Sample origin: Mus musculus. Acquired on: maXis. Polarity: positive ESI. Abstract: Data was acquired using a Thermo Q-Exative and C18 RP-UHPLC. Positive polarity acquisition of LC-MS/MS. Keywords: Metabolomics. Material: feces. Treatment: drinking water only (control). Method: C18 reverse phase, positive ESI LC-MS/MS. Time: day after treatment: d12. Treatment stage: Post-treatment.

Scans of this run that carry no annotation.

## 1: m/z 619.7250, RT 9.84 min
108.0842[18]; 117.0852[17]; 313.1864[22]; 331.1955[14]; 389.2340[19]; 447.2759[33]; 482.2872[15]; 505.3125[17]; 539.9850[32]; 619.7244[999]

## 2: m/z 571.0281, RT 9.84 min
313.1827[17]; 387.2184[14]; 389.2355[33]; 438.7623[20]; 447.2763[63]; 467.2790[17]; 505.3160[33]; 563.3507[18]; 568.3831[15]; 571.0270[999]

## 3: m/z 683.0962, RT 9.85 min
117.0859[18]; 175.1244[12]; 313.1802[17]; 417.2373[15]; 419.2432[20]; 453.2760[12]; 563.3470[14]; 634.3966[17]; 634.7318[16]; 683.0953[999]

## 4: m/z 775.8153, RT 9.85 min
405.2230[20]; 461.2675[19]; 697.4288[16]; 712.4526[17]; 721.4454[15]; 722.1102[20]; 727.1151[27]; 727.4457[25]; 727.7895[18]; 775.8154[999]

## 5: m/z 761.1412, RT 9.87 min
418.2356[17]; 424.2500[18]; 463.2595[19]; 712.1144[37]; 712.4417[37]; 712.7798[33]; 713.1141[24]; 757.4702[20]; 759.1223[20]; 761.1426[999]

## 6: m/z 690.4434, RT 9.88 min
389.2355[450]; 396.2197[521]; 421.2227[531]; 425.2439[999]; 447.2761[576]; 454.2640[566]; 512.3067[453]; 541.3192[500]; 668.4203[459]; 688.4274[498]

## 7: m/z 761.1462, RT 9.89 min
177.1048[15]; 403.2346[16]; 425.2496[15]; 505.2895[18]; 533.3231[16]; 712.1173[17]; 712.4481[27]; 712.7809[22]; 713.1226[16]; 761.1466[999]

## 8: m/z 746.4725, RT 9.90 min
461.7815[16]; 468.2792[19]; 697.4407[32]; 697.7734[48]; 698.1108[50]; 726.7880[22]; 743.4548[17]; 743.7897[16]; 744.1224[20]; 746.4720[999]

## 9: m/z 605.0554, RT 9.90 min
117.0856[21]; 179.1086[23]; 233.1643[26]; 331.1991[21]; 371.2259[19]; 389.2410[42]; 433.2625[20]; 447.2777[40]; 505.3191[26]; 605.0541[999]

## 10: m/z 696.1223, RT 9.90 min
409.2538[270]; 447.2787[413]; 505.3156[413]; 563.3543[455]; 621.3942[376]; 679.4366[374]; 692.4274[803]; 692.7639[614]; 693.1004[999]; 693.4330[348]

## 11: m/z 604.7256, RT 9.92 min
117.0860[19]; 375.2221[19]; 389.2414[38]; 431.2726[16]; 433.2651[19]; 447.2847[19]; 491.3014[21]; 505.3229[16]; 563.3616[17]; 604.7244[999]

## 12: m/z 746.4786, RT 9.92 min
99.0808[12]; 151.0799[13]; 175.1278[12]; 504.3109[11]; 665.4166[11]; 683.0959[12]; 697.4461[16]; 697.7793[19]; 698.1159[19]; 746.4788[999]

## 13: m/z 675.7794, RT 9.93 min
133.0831[615]; 319.1636[833]; 371.2318[617]; 374.2169[720]; 380.2327[981]; 389.2408[752]; 403.2393[999]; 447.2810[628]; 505.3234[630]; 653.7608[596]

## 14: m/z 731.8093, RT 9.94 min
117.0884[14]; 410.2448[13]; 475.2916[14]; 667.4054[12]; 682.7800[18]; 683.1088[32]; 683.4446[24]; 683.7791[14]; 725.4554[12]; 731.8083[999]

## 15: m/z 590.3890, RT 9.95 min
108.0836[28]; 117.0891[31]; 389.2417[29]; 390.2480[27]; 445.2738[20]; 447.2835[24]; 505.3255[47]; 506.3294[22]; 563.3663[31]; 590.3883[999]

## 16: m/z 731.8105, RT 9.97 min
117.0895[13]; 381.2269[10]; 425.2524[12]; 549.3479[11]; 565.3464[10]; 621.4089[10]; 677.7629[11]; 682.7732[13]; 683.4441[11]; 731.8107[999]

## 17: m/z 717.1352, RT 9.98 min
333.1820[13]; 405.2396[14]; 439.2741[15]; 446.2827[14]; 475.2954[15]; 497.8081[14]; 535.3243[13]; 668.4346[34]; 668.7707[20]; 717.1352[999]

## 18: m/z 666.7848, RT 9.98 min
117.0883[512]; 313.1934[491]; 389.2434[896]; 447.2841[551]; 468.2900[491]; 507.3010[504]; 563.3706[592]; 663.0946[516]; 663.4293[999]; 663.7606[840]

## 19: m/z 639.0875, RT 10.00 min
117.0882[15]; 175.1308[19]; 233.1679[13]; 389.2424[30]; 395.2452[13]; 447.2863[23]; 505.3236[15]; 563.3642[15]; 621.4050[18]; 639.0861[999]

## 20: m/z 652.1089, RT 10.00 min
117.0896[639]; 405.2407[772]; 409.7608[743]; 447.2836[995]; 463.2805[881]; 504.3200[867]; 505.3287[951]; 579.3605[682]; 621.4058[999]; 648.7509[673]

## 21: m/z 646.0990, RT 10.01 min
117.0885[670]; 371.2321[572]; 380.2388[717]; 388.2364[626]; 389.2428[703]; 446.2773[648]; 446.7767[688]; 447.2844[634]; 505.3257[999]; 533.3354[585]

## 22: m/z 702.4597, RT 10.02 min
115.0729[14]; 405.2350[11]; 419.2496[18]; 439.2679[12]; 447.2830[11]; 653.4238[13]; 653.7626[14]; 667.4128[11]; 699.4633[11]; 702.4586[999]

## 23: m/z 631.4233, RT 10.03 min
331.1997[566]; 361.2110[591]; 380.2408[557]; 389.2419[808]; 395.2459[478]; 419.2525[643]; 424.2611[684]; 424.7669[548]; 447.2841[999]; 453.7852[478]

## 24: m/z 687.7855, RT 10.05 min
108.0838[23]; 117.0880[23]; 361.2114[19]; 395.2455[17]; 447.2856[19]; 639.0808[22]; 639.4229[17]; 639.7572[21]; 668.4421[26]; 687.7845[999]

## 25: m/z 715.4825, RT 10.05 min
389.2410[363]; 447.2826[531]; 454.2733[477]; 483.2928[432]; 505.3250[362]; 541.3379[327]; 563.3643[376]; 711.7922[406]; 712.1284[999]; 712.4584[871]

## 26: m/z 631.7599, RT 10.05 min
186.1207[645]; 313.1931[799]; 361.2133[696]; 380.2391[786]; 389.2441[989]; 424.2662[720]; 447.2837[622]; 453.2849[999]; 477.2949[668]; 563.3687[637]

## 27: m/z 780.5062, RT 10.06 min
133.0826[18]; 377.2045[17]; 424.2596[15]; 468.2877[19]; 570.3641[15]; 688.1247[15]; 731.4786[21]; 731.8120[50]; 732.1495[54]; 780.5069[999]

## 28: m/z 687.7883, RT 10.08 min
108.0842[11]; 117.0905[12]; 380.2418[12]; 389.2458[14]; 433.2668[12]; 446.2703[11]; 447.2859[13]; 497.3087[14]; 639.4183[11]; 687.7882[999]

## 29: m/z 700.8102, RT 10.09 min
490.3091[456]; 505.3264[485]; 519.3229[599]; 563.3710[445]; 621.4106[521]; 679.4508[557]; 697.1192[778]; 697.4520[727]; 697.7850[999]; 698.9764[613]

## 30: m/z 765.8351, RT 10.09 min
133.0852[19]; 425.2605[25]; 477.2959[24]; 497.3091[25]; 511.3286[19]; 716.8021[25]; 717.1357[54]; 717.4677[23]; 717.8044[27]; 765.8361[999]

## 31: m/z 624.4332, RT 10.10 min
375.2429[16]; 389.2557[17]; 447.2985[18]; 489.3298[16]; 505.3444[25]; 563.3876[16]; 607.4115[15]; 621.4279[18]; 622.0424[101]; 624.4334[999]

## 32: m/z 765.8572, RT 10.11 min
117.0932[16]; 333.1951[17]; 424.2782[28]; 449.2777[17]; 497.3186[19]; 702.1326[26]; 716.8217[28]; 717.1534[44]; 717.4972[25]; 765.8594[999]

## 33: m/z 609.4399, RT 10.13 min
186.1327[16]; 380.2618[26]; 389.2711[31]; 438.3093[19]; 447.3128[40]; 467.3293[15]; 505.3574[27]; 525.3668[16]; 563.4010[26]; 609.4390[999]

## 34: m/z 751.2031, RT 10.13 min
377.2288[12]; 446.8058[13]; 468.3153[16]; 490.3290[14]; 621.4465[11]; 702.1652[14]; 702.4998[31]; 702.8367[30]; 703.4952[12]; 751.2037[999]

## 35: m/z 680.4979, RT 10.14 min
352.2286[662]; 389.2690[982]; 391.2487[999]; 409.2800[682]; 409.7840[675]; 410.2768[857]; 439.2948[824]; 447.3093[641]; 468.3203[841]; 497.3416[630]

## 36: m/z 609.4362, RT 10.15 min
313.2101[12]; 331.2253[12]; 380.2588[15]; 389.2641[18]; 409.2841[15]; 447.3073[36]; 467.3268[13]; 505.3547[18]; 563.3975[15]; 609.4367[999]

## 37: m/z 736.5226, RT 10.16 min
402.2609[16]; 453.8122[16]; 468.3184[12]; 511.8526[12]; 563.3904[13]; 687.4841[16]; 687.8197[30]; 688.1560[20]; 688.4893[16]; 736.5233[999]

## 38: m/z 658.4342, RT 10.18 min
233.1699[16]; 389.2425[19]; 395.2391[14]; 424.2616[14]; 447.2853[19]; 477.2970[15]; 482.3043[16]; 505.3252[17]; 651.4173[17]; 658.4338[999]

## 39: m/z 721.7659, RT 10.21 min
361.1909[14]; 388.2081[14]; 410.2288[14]; 424.2419[18]; 447.2588[14]; 672.7378[21]; 673.0667[24]; 673.4038[28]; 673.7300[14]; 721.7660[999]

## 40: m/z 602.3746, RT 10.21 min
117.0817[651]; 351.1993[433]; 380.2169[501]; 389.2234[999]; 409.2361[804]; 409.7354[760]; 438.2540[628]; 447.2589[957]; 467.2737[574]; 467.7751[418]

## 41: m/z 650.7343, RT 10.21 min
117.0824[576]; 361.1932[601]; 366.2030[840]; 389.2217[886]; 395.2212[999]; 424.2414[837]; 447.2574[504]; 453.2591[559]; 482.2792[744]; 511.2998[576]

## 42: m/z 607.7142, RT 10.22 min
371.2129[484]; 389.2207[999]; 409.2349[700]; 438.2532[466]; 447.2584[840]; 505.2975[713]; 563.3335[589]; 605.3546[481]; 605.6014[808]; 605.8513[719]

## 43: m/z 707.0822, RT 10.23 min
117.0808[17]; 419.2247[17]; 447.2554[17]; 482.2705[18]; 505.2949[21]; 658.0530[35]; 658.3857[48]; 658.7225[46]; 659.0554[18]; 707.0825[999]

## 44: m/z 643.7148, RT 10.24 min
108.0770[16]; 375.2026[17]; 409.2303[18]; 433.2365[23]; 447.2520[18]; 506.2942[17]; 554.3246[18]; 563.3303[24]; 621.3730[16]; 643.7136[999]

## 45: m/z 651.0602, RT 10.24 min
115.0651[590]; 117.0801[999]; 366.1973[636]; 389.2146[645]; 395.2142[587]; 409.2304[963]; 419.2241[668]; 424.2381[586]; 438.2508[634]; 467.2709[531]

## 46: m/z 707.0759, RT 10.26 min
99.0709[11]; 117.0785[10]; 391.1925[10]; 447.2474[19]; 468.2561[9]; 497.2770[9]; 526.2877[9]; 658.3815[16]; 658.7151[12]; 707.0764[999]

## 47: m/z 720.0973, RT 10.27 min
389.2146[432]; 403.2098[404]; 409.2279[415]; 447.2509[457]; 621.3599[430]; 679.3962[440]; 716.4056[999]; 716.7394[712]; 717.0785[687]; 717.4127[491]

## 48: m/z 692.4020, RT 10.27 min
371.2122[17]; 463.2424[19]; 475.2541[26]; 579.3169[17]; 643.3709[17]; 643.7059[32]; 644.0435[36]; 644.3758[19]; 673.0533[18]; 692.4014[999]

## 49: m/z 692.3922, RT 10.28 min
117.0782[14]; 389.2086[15]; 438.2415[15]; 447.2428[13]; 448.2449[14]; 621.3526[13]; 643.6977[25]; 644.0313[20]; 644.3652[15]; 692.3923[999]

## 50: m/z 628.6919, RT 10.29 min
108.0750[23]; 313.1616[26]; 389.2079[35]; 409.2203[27]; 438.2399[34]; 447.2432[50]; 505.2824[34]; 563.3170[22]; 621.3471[34]; 628.6904[999]

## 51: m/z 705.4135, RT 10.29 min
389.2074[910]; 447.2425[963]; 468.2472[696]; 497.2640[672]; 505.2733[677]; 526.2814[673]; 658.3699[640]; 701.7244[674]; 702.0566[672]; 702.3923[999]

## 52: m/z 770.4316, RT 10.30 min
475.2578[20]; 621.3458[29]; 706.7281[30]; 707.0621[36]; 721.4022[45]; 721.7386[57]; 722.0734[64]; 722.4028[44]; 722.7470[20]; 770.4326[999]

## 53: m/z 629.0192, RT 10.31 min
117.0780[24]; 186.1033[17]; 389.2028[41]; 409.2159[16]; 438.2317[18]; 447.2386[36]; 505.2725[23]; 563.3107[17]; 621.3428[25]; 629.0184[999]

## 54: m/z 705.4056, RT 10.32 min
389.2044[563]; 439.2273[519]; 447.2361[850]; 468.2407[659]; 505.2702[666]; 621.3391[679]; 679.3761[621]; 701.7134[657]; 702.0500[639]; 702.3837[999]

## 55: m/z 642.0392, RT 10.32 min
371.1998[587]; 389.2039[704]; 447.2382[999]; 467.2501[648]; 491.2534[582]; 505.2736[657]; 547.2958[555]; 563.3087[696]; 607.3267[633]; 621.3444[800]

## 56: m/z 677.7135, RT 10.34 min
117.0755[17]; 175.1109[17]; 419.2120[23]; 424.2234[18]; 563.3083[16]; 629.0221[20]; 629.3537[19]; 675.1096[21]; 675.3611[21]; 677.7138[999]

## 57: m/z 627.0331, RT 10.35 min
117.0769[528]; 331.1697[577]; 380.2001[751]; 389.2036[890]; 409.2193[693]; 438.2351[679]; 447.2403[999]; 505.2771[822]; 563.3091[772]; 621.3457[739]

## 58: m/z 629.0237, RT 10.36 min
186.1023[14]; 380.2021[17]; 389.2058[20]; 409.7171[12]; 438.2354[15]; 447.2438[20]; 505.2769[14]; 563.3134[14]; 621.3513[18]; 629.0241[999]

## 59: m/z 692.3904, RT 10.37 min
117.0793[11]; 389.2071[14]; 417.2143[9]; 447.2400[13]; 496.2755[9]; 505.2734[10]; 563.3116[8]; 621.3492[10]; 679.3801[9]; 692.3906[999]

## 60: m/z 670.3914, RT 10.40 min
361.1792[900]; 389.2076[789]; 395.2099[980]; 419.2143[930]; 424.2236[999]; 447.2430[950]; 467.2543[836]; 482.2636[719]; 511.2753[908]; 629.0273[706]

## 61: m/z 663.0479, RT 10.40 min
99.0697[23]; 117.0780[32]; 373.1966[21]; 389.2071[18]; 433.2252[17]; 505.2821[35]; 607.3357[25]; 644.0309[18]; 644.3712[21]; 663.0457[999]

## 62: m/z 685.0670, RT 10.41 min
380.2022[521]; 389.2052[743]; 438.2373[711]; 446.2335[713]; 447.2442[752]; 463.2391[999]; 504.2713[639]; 628.6885[739]; 662.7085[741]; 663.0431[655]

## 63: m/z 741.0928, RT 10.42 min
374.1895[11]; 380.2073[11]; 410.2176[11]; 461.2431[11]; 490.2623[14]; 548.2973[13]; 692.0650[15]; 692.3997[16]; 692.7284[22]; 741.0938[999]

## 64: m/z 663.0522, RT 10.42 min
409.2253[17]; 438.2404[25]; 447.2509[30]; 467.7562[16]; 489.2748[16]; 496.2824[18]; 505.2835[21]; 621.3564[18]; 643.3641[17]; 663.0513[999]

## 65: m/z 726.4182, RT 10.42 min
172.0981[15]; 447.2524[18]; 453.7485[14]; 651.3564[13]; 677.3888[48]; 677.7261[36]; 678.0601[44]; 678.3912[16]; 690.1385[14]; 726.4183[999]

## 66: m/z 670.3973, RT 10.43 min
186.1051[477]; 366.1912[487]; 380.2076[566]; 389.2145[619]; 395.2082[856]; 419.2184[561]; 424.2280[486]; 453.2444[999]; 482.2640[652]; 482.7646[498]

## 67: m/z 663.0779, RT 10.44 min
99.0750[13]; 375.2100[13]; 389.2290[10]; 402.2348[11]; 431.2565[20]; 438.2592[20]; 447.2656[18]; 467.2792[16]; 505.3050[13]; 663.0779[999]

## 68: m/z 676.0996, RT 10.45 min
117.0841[875]; 361.1960[770]; 409.2427[778]; 424.2469[718]; 431.2512[804]; 447.2651[984]; 511.3026[939]; 629.0547[959]; 629.3848[999]; 651.3927[718]

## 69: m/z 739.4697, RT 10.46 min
117.0842[347]; 409.7410[276]; 432.2422[330]; 438.2631[349]; 461.2603[299]; 490.2815[311]; 496.2946[320]; 548.3228[284]; 735.7775[411]; 736.4450[999]

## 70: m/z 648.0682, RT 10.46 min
108.0790[27]; 117.0825[32]; 389.2266[48]; 409.2429[32]; 445.2472[30]; 447.2681[40]; 505.3067[29]; 628.7262[41]; 629.0556[32]; 648.0673[999]

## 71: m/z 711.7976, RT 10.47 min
117.0855[15]; 467.2972[14]; 511.3281[13]; 663.1015[25]; 663.4381[50]; 663.7664[16]; 664.1027[12]; 679.4372[17]; 692.4491[22]; 711.7987[999]

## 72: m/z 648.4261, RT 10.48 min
117.0880[33]; 380.2361[25]; 389.2397[27]; 438.2739[17]; 447.2822[26]; 467.2928[19]; 505.3225[24]; 628.7399[20]; 645.6621[17]; 648.4266[999]

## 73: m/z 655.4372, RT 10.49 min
117.0892[884]; 373.2267[884]; 380.2368[910]; 409.2566[829]; 431.2682[984]; 438.2795[978]; 447.2827[999]; 460.2898[939]; 489.3042[943]; 525.3353[954]

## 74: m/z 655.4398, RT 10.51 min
315.1808[436]; 375.2281[451]; 380.2392[529]; 402.2492[646]; 409.2570[629]; 431.2719[678]; 433.2690[585]; 447.2846[999]; 460.2886[638]; 491.3059[506]

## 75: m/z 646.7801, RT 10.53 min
351.2198[520]; 389.2455[767]; 409.2625[593]; 409.7595[621]; 438.2802[646]; 438.7819[581]; 447.2859[999]; 467.3011[677]; 505.3294[688]; 621.4118[952]

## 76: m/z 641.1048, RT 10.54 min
117.0894[440]; 371.2332[484]; 380.2402[599]; 389.2466[951]; 409.2621[821]; 438.2804[999]; 447.2877[631]; 467.3028[810]; 496.3203[451]; 525.8481[463]

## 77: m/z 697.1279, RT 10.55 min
389.2434[18]; 395.2447[15]; 409.2586[16]; 419.2535[16]; 482.3049[14]; 648.0962[15]; 648.4310[14]; 648.7655[19]; 649.1016[18]; 697.1278[999]

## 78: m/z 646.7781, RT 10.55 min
313.1928[482]; 389.2441[930]; 409.2602[666]; 438.2791[615]; 447.2846[999]; 467.3008[616]; 467.7974[608]; 505.3266[631]; 563.3646[524]; 621.4086[774]

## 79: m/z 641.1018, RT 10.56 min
175.1288[498]; 351.2159[477]; 380.2385[571]; 389.2452[769]; 409.2589[999]; 409.7616[559]; 438.2810[969]; 447.2823[865]; 467.2995[822]; 505.3287[494]

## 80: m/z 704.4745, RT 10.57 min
117.0884[482]; 409.7622[369]; 438.2791[534]; 446.2756[535]; 446.7754[448]; 475.2986[538]; 648.0950[999]; 648.4262[637]; 648.7603[578]; 663.1061[369]

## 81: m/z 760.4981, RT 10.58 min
157.1211[21]; 504.3117[22]; 648.4262[27]; 696.7949[28]; 711.4596[97]; 711.8003[99]; 712.1332[58]; 712.4685[57]; 712.8102[26]; 760.4980[999]

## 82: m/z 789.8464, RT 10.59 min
696.7939[39]; 697.1301[38]; 697.4542[45]; 711.8070[42]; 741.1476[41]; 745.4896[44]; 745.8221[52]; 746.1627[38]; 746.4808[39]; 789.8475[999]

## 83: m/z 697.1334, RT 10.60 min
447.2874[11]; 453.7929[9]; 467.3065[11]; 482.3069[12]; 648.1002[9]; 648.4333[9]; 648.7661[15]; 649.1033[12]; 679.4505[12]; 697.1339[999]

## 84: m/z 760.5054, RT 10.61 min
371.2413[16]; 388.2422[18]; 410.2560[18]; 431.2697[19]; 519.3292[17]; 697.1396[26]; 711.4750[41]; 711.8087[59]; 712.1470[55]; 760.5058[999]

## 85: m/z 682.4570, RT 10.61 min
117.0912[24]; 157.1175[20]; 409.2618[19]; 460.2937[21]; 460.8015[21]; 467.3002[24]; 518.3337[23]; 663.1090[20]; 679.4542[27]; 682.4560[999]

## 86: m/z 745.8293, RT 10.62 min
438.2841[31]; 453.2786[33]; 482.3113[29]; 489.3061[35]; 696.7986[125]; 697.1308[164]; 697.4680[202]; 697.7987[48]; 698.1417[32]; 745.8297[999]

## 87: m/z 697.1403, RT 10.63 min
389.2502[10]; 395.2516[10]; 419.2591[10]; 438.2876[9]; 453.7930[8]; 477.3008[11]; 540.3579[9]; 648.4428[10]; 679.4609[12]; 697.1412[999]

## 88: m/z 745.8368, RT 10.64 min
381.2368[15]; 453.2979[14]; 467.3110[13]; 533.3463[13]; 648.1119[13]; 696.8033[56]; 697.1403[77]; 697.4696[53]; 697.8079[30]; 745.8384[999]

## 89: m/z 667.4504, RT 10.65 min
331.2073[27]; 380.2431[37]; 447.2964[52]; 496.3243[26]; 563.3781[30]; 648.1076[125]; 648.4417[92]; 648.7737[46]; 649.1060[58]; 667.4528[999]

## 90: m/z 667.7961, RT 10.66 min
175.1352[35]; 447.2978[40]; 505.3374[31]; 554.3826[24]; 621.4214[27]; 648.1133[103]; 648.4460[83]; 648.7827[73]; 649.1157[32]; 667.7957[999]

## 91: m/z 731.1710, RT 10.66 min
117.0917[33]; 379.2570[25]; 682.1339[104]; 682.4700[122]; 682.8063[106]; 683.1417[37]; 683.2280[26]; 711.4882[39]; 711.8168[27]; 731.1715[999]

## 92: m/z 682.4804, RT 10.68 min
389.2614[10]; 402.2654[13]; 431.7886[10]; 433.2875[12]; 447.3018[10]; 460.8114[10]; 489.3284[14]; 505.3457[10]; 665.4662[10]; 682.4814[999]

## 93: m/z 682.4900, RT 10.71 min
373.2542[15]; 389.2640[14]; 402.2733[12]; 431.2932[16]; 447.3102[12]; 460.3175[13]; 489.3369[10]; 491.3393[10]; 679.4853[14]; 682.4906[999]

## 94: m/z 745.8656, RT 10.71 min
380.2567[14]; 410.2681[11]; 438.3034[11]; 439.2939[15]; 468.3144[16]; 526.3588[11]; 679.4803[12]; 682.1563[16]; 697.4951[14]; 745.8664[999]

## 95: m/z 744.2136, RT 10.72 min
409.2840[749]; 410.2708[949]; 505.3525[688]; 526.3558[693]; 555.3812[725]; 621.4398[695]; 696.8333[745]; 697.1646[999]; 737.5280[701]; 741.1910[721]

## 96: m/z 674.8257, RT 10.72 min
351.2390[748]; 380.2577[873]; 389.2624[716]; 402.2737[745]; 431.2965[999]; 433.2958[781]; 438.3053[963]; 447.3104[763]; 460.3168[750]; 489.3383[781]

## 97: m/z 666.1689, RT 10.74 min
117.0966[497]; 313.2135[481]; 371.2581[466]; 380.2646[625]; 389.2694[491]; 409.2870[608]; 438.3064[792]; 447.3154[999]; 505.3578[714]; 621.4470[667]

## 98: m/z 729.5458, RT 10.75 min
388.2619[251]; 389.2702[295]; 438.3082[269]; 446.3072[245]; 475.3222[231]; 563.4019[276]; 682.1620[595]; 682.4952[999]; 682.8311[423]; 683.1654[258]

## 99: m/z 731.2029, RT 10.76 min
380.2608[14]; 409.2859[16]; 447.3162[13]; 475.8353[12]; 504.3591[11]; 621.4543[14]; 682.1705[15]; 682.5017[11]; 682.8369[17]; 731.2037[999]

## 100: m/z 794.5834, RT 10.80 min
396.2658[39]; 445.3037[34]; 518.8749[31]; 563.4166[32]; 667.4908[28]; 701.5137[34]; 745.8766[108]; 746.2186[41]; 746.5489[35]; 794.5850[999]

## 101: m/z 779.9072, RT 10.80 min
540.8963[42]; 667.4924[84]; 667.8252[76]; 668.1664[61]; 716.5224[40]; 730.8680[70]; 731.2094[140]; 731.5407[139]; 731.8734[111]; 779.9086[999]

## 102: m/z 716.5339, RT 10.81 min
409.2911[12]; 438.3146[12]; 447.3195[14]; 467.3339[13]; 525.3840[11]; 667.4949[19]; 667.8291[23]; 668.1636[26]; 668.5005[19]; 716.5344[999]

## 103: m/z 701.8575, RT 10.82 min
117.0995[24]; 175.1457[27]; 380.2728[24]; 402.2828[26]; 438.3083[25]; 505.3735[24]; 563.4116[25]; 682.1687[39]; 682.5034[22]; 701.8571[999]

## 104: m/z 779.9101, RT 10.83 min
438.3067[48]; 461.8242[31]; 667.4941[40]; 667.8307[32]; 668.1600[30]; 716.1998[39]; 716.5352[29]; 731.2145[118]; 731.5422[91]; 779.9111[999]

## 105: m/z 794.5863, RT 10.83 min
233.1867[32]; 351.2526[44]; 380.2654[33]; 599.4224[39]; 667.8371[39]; 701.5142[44]; 716.5330[41]; 746.2034[50]; 775.5857[39]; 794.5869[999]

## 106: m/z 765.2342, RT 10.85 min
186.1366[22]; 584.4127[22]; 607.4426[26]; 716.1985[85]; 716.5302[134]; 716.8685[113]; 717.2126[33]; 717.5405[42]; 717.8696[34]; 765.2338[999]

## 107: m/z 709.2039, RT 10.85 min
117.0967[428]; 389.2763[348]; 424.3003[402]; 424.7990[390]; 540.3863[300]; 667.4979[999]; 667.8322[562]; 686.5067[291]; 687.5130[296]; 707.5103[551]

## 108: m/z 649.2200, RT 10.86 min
101.1022[103]; 157.1315[122]; 374.2543[92]; 403.2765[112]; 424.2917[104]; 505.3828[89]; 554.9050[88]; 563.4041[97]; 647.4691[129]; 649.2197[999]

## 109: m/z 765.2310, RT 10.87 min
117.0987[22]; 449.3055[25]; 453.3170[24]; 475.3349[23]; 716.1931[68]; 716.5282[92]; 716.8673[113]; 717.2003[36]; 717.5303[24]; 765.2310[999]

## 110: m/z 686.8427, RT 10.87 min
389.2735[41]; 447.3216[38]; 467.3371[29]; 505.3665[42]; 667.4930[88]; 667.8307[101]; 668.1641[29]; 680.5060[24]; 683.5062[24]; 686.8441[999]

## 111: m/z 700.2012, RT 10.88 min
313.2185[757]; 389.2746[999]; 409.2886[877]; 433.3046[942]; 460.3271[819]; 467.3385[777]; 518.3710[782]; 621.4592[759]; 696.9996[871]; 697.5175[794]

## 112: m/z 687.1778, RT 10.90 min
117.1001[21]; 380.2698[30]; 389.2744[29]; 409.2933[23]; 447.3195[31]; 467.3395[20]; 667.4935[44]; 667.8318[40]; 685.4982[31]; 687.1786[999]

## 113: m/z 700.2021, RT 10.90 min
373.2564[555]; 375.2549[751]; 389.2726[649]; 431.3065[999]; 433.3021[585]; 447.3216[789]; 460.3286[637]; 489.3535[591]; 505.3614[562]; 518.3766[629]

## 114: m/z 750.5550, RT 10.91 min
342.2415[23]; 446.3148[22]; 504.8649[22]; 679.4947[21]; 701.5186[72]; 701.8572[79]; 702.1877[167]; 702.5245[55]; 703.1840[22]; 750.5559[999]

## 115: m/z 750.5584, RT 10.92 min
438.3117[18]; 447.3213[28]; 686.8438[18]; 701.5220[78]; 701.8519[98]; 702.1906[61]; 702.5206[63]; 702.8584[21]; 703.1870[19]; 750.5579[999]

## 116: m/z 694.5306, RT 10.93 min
117.0968[667]; 402.2793[632]; 409.2935[706]; 431.3098[837]; 438.3148[798]; 438.8164[655]; 447.3212[999]; 489.3519[907]; 496.3618[774]; 692.5028[745]

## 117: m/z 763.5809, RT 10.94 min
389.2767[437]; 409.2892[591]; 438.3161[334]; 449.3032[346]; 497.3485[336]; 716.1917[759]; 716.5244[999]; 716.8748[448]; 760.2221[480]; 761.5787[365]

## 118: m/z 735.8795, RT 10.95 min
366.2529[32]; 511.8694[32]; 686.8442[129]; 687.1752[182]; 687.5146[159]; 687.8467[40]; 688.1844[32]; 716.1923[34]; 716.5343[47]; 735.8802[999]
